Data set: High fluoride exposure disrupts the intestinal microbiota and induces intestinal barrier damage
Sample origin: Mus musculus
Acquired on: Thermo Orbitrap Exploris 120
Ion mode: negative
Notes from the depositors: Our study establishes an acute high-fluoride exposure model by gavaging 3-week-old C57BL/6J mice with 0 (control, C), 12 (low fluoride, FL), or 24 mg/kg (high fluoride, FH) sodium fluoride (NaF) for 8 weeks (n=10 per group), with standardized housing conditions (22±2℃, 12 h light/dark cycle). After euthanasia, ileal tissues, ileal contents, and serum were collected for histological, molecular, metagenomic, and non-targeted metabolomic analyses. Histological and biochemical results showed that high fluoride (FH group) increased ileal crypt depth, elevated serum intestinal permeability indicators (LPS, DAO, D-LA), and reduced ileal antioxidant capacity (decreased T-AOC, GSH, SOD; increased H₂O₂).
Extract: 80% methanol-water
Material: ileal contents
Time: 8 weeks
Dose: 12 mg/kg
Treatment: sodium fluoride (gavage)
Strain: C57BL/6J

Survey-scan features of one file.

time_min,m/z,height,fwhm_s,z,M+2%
3.77,519.1136,7.1e5,2,-,-
3.77,372.1555,4.3e5,4,-,-
3.77,434.0907,4.2e5,2,-,-
3.77,618.2691,3.8e5,1,-,-
3.77,626.2861,3.8e5,2,2,-
3.77,463.0867,3.5e5,3,-,-
3.77,758.3275,3.4e5,2,2,-
3.77,413.1443,8.0e5,2,1,-
3.77,371.1273,6.1e5,3,-,-
3.77,579.1707,4.7e5,2,-,-
3.77,308.0770,3.8e5,2,-,-
3.77,565.1910,3.8e5,2,-,-
3.78,598.2647,5.0e5,4,1,-
3.78,621.2660,6.6e5,2,-,-
3.78,565.1191,6.4e5,3,-,-
3.78,448.1814,5.8e5,2,-,-
3.78,421.1633,3.7e5,2,-,-
3.79,87.0086,1.7e6,43,-,-
3.79,305.1057,1.5e6,5,-,-
3.79,669.3039,1.5e6,2,-,-
3.79,251.0589,1.3e6,4,1,-
3.79,473.3223,9.6e5,2,1,-
3.79,423.1785,7.2e5,1,1,39
3.79,918.4865,4.7e5,2,-,-
3.79,622.2035,4.4e5,4,1,-
3.79,457.1130,4.3e5,3,-,-
3.79,604.2732,3.6e5,2,2,-
3.79,347.1338,3.4e5,3,-,-
3.79,450.1971,1.2e6,2,1,-
3.79,417.1760,3.9e5,2,-,-
3.79,357.0817,3.7e5,2,-,-
3.79,648.7995,3.5e5,2,-,-
3.80,245.0925,1.9e6,2,1,-
3.80,888.4766,9.7e5,2,1,-
3.80,112.9854,6.8e5,133,-,-
3.80,377.1440,3.7e5,2,-,-
3.80,503.2660,2.5e6,3,1,-
3.80,405.1577,1.4e6,4,-,-
3.80,256.0377,7.9e5,2,-,-
3.80,383.1271,6.3e5,3,-,-
